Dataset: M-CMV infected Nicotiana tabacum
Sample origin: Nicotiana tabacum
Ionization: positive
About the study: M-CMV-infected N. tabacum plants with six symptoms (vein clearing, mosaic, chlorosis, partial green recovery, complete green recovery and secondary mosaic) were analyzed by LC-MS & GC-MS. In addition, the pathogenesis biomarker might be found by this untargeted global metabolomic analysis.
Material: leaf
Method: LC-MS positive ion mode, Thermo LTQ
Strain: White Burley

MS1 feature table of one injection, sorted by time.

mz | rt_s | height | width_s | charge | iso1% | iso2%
840.1 | 331 | 2.7e4 | 2 | - | - | -
664.4 | 331 | 2.4e4 | 3 | 1 | 57 | -
638.5 | 331 | 2.4e4 | 4 | - | - | -
861.8 | 331 | 2.3e4 | 10 | - | - | -
822.6 | 331 | 2.2e4 | 6 | - | - | -
785.6 | 331 | 1.9e4 | 4 | 1 | 57 | -
929.7 | 331 | 1.8e4 | 8 | - | - | -
922.0 | 331 | 1.5e4 | 11 | - | - | -
613.4 | 331 | 1.5e4 | 3 | - | - | -
804.6 | 331 | 1.3e4 | 4 | - | - | -
740.7 | 331 | 1.3e4 | 5 | 1 | 64 | -
384.4 | 331 | 7.1e4 | 2 | 1 | 28 | -
393.4 | 331 | 4.1e4 | 2 | 1 | 36 | -
659.5 | 331 | 4.1e4 | 2 | - | - | -
827.7 | 331 | 2.4e4 | 3 | - | - | -
842.2 | 331 | 2.4e4 | 3 | - | - | -
663.7 | 331 | 2.3e4 | 2 | - | - | -
810.3 | 331 | 2.2e4 | 2 | - | - | -
639.6 | 331 | 1.8e4 | 5 | - | - | -
776.8 | 331 | 1.8e4 | 3 | - | - | -
768.5 | 331 | 1.8e4 | 12 | - | - | -
685.2 | 331 | 1.7e4 | 5 | - | - | -
500.4 | 331 | 1.7e4 | 5 | - | - | -
415.5 | 331 | 1.6e4 | 3 | - | - | -
933.8 | 331 | 1.5e4 | 3 | - | - | -
731.6 | 331 | 1.4e4 | 8 | - | - | -
360.1 | 331 | 1.4e4 | 8 | - | - | -
551.6 | 331 | 1.3e4 | 4 | - | - | -
600.4 | 331 | 4.8e4 | 3 | - | - | -
539.5 | 331 | 4.0e4 | 2 | - | - | -
766.6 | 331 | 3.6e4 | 3 | - | - | -
328.3 | 331 | 2.8e4 | 5 | - | - | -
583.4 | 331 | 2.7e4 | 4 | 1 | 58 | -
590.6 | 331 | 2.5e4 | 2 | 1 | 62 | -
765.4 | 331 | 2.2e4 | 3 | - | - | -
535.6 | 331 | 1.8e4 | 6 | - | - | -
426.4 | 331 | 1.7e4 | 3 | - | - | -
949.7 | 331 | 1.7e4 | 7 | - | - | -
623.7 | 331 | 1.7e4 | 8 | - | - | -
685.9 | 331 | 1.6e4 | 4 | - | - | -
350.4 | 331 | 1.6e4 | 3 | - | - | -
927.7 | 331 | 1.6e4 | 4 | - | - | -
683.7 | 331 | 1.6e4 | 4 | - | - | -
761.6 | 331 | 1.6e4 | 3 | 1 | 55 | -
586.5 | 331 | 1.6e4 | 6 | - | - | -
690.9 | 331 | 1.6e4 | 4 | - | - | -
585.5 | 331 | 1.5e4 | 4 | - | - | -
930.4 | 331 | 1.5e4 | 5 | - | - | -
957.8 | 331 | 1.4e4 | 6 | - | - | -
425.5 | 331 | 1.3e4 | 9 | - | - | -
677.6 | 332 | 5.2e4 | 2 | 1 | 69 | -
782.7 | 332 | 4.5e4 | 3 | - | - | -
691.7 | 332 | 4.4e4 | 3 | - | - | -
859.7 | 332 | 3.8e4 | 3 | - | - | -
326.3 | 332 | 3.4e4 | 2 | - | - | -
718.4 | 332 | 3.2e4 | 3 | 1 | 57 | -
672.2 | 332 | 3.0e4 | 4 | - | - | -
458.3 | 332 | 3.0e4 | 3 | - | - | -
546.6 | 332 | 2.9e4 | 2 | 1 | 34 | -
846.8 | 332 | 2.3e4 | 5 | - | - | -
784.7 | 332 | 2.2e4 | 5 | - | - | -
883.8 | 332 | 2.2e4 | 11 | - | - | -
502.5 | 332 | 2.2e4 | 3 | - | - | -
811.7 | 332 | 2.0e4 | 8 | - | - | -
331.3 | 332 | 1.8e4 | 4 | - | - | -
375.4 | 332 | 5.0e4 | 4 | - | - | -
414.4 | 332 | 2.6e4 | 3 | - | - | -
376.4 | 332 | 2.3e4 | 4 | - | - | -
228.3 | 332 | 2.2e4 | 5 | - | - | -
419.5 | 332 | 2.1e4 | 5 | - | - | -
958.5 | 332 | 1.9e4 | 4 | 1 | 72 | -
314.4 | 332 | 1.7e4 | 2 | - | - | -
369.7 | 332 | 1.6e4 | 3 | - | - | -
507.5 | 332 | 1.6e4 | 3 | - | - | -
999.0 | 332 | 1.5e4 | 4 | - | - | -
463.5 | 332 | 1.5e4 | 3 | - | - | -
626.1 | 332 | 1.4e4 | 7 | - | - | -
817.8 | 333 | 2.5e4 | 8 | - | - | -
669.5 | 333 | 2.1e4 | 5 | - | - | -
375.5 | 333 | 1.9e4 | 5 | - | - | -
611.5 | 333 | 1.3e4 | 7 | - | - | -
880.7 | 333 | 5.5e4 | 4 | - | - | -
963.9 | 333 | 5.0e4 | 6 | 1 | 63 | -
815.8 | 333 | 4.3e4 | 6 | 1 | 59 | -
172.2 | 333 | 2.6e4 | 2 | - | - | -
668.3 | 333 | 2.0e4 | 6 | - | - | -
352.4 | 333 | 1.9e4 | 3 | - | - | -
347.3 | 333 | 1.9e4 | 3 | - | - | -
783.8 | 333 | 1.7e4 | 5 | - | - | -
604.4 | 333 | 1.6e4 | 4 | - | - | -
950.5 | 333 | 1.5e4 | 6 | - | - | -
991.9 | 333 | 1.5e4 | 3 | - | - | -
399.5 | 333 | 1.4e4 | 2 | - | - | -
423.5 | 333 | 1.4e4 | 6 | - | - | -
389.4 | 333 | 1.3e4 | 5 | - | - | -
703.7 | 334 | 4.0e4 | 2 | 1 | 57 | -
192.3 | 334 | 1.5e4 | 7 | - | - | -
931.2 | 334 | 1.5e4 | 4 | - | - | -
374.5 | 334 | 1.4e4 | 2 | - | - | -
424.5 | 334 | 1.3e4 | 2 | - | - | -
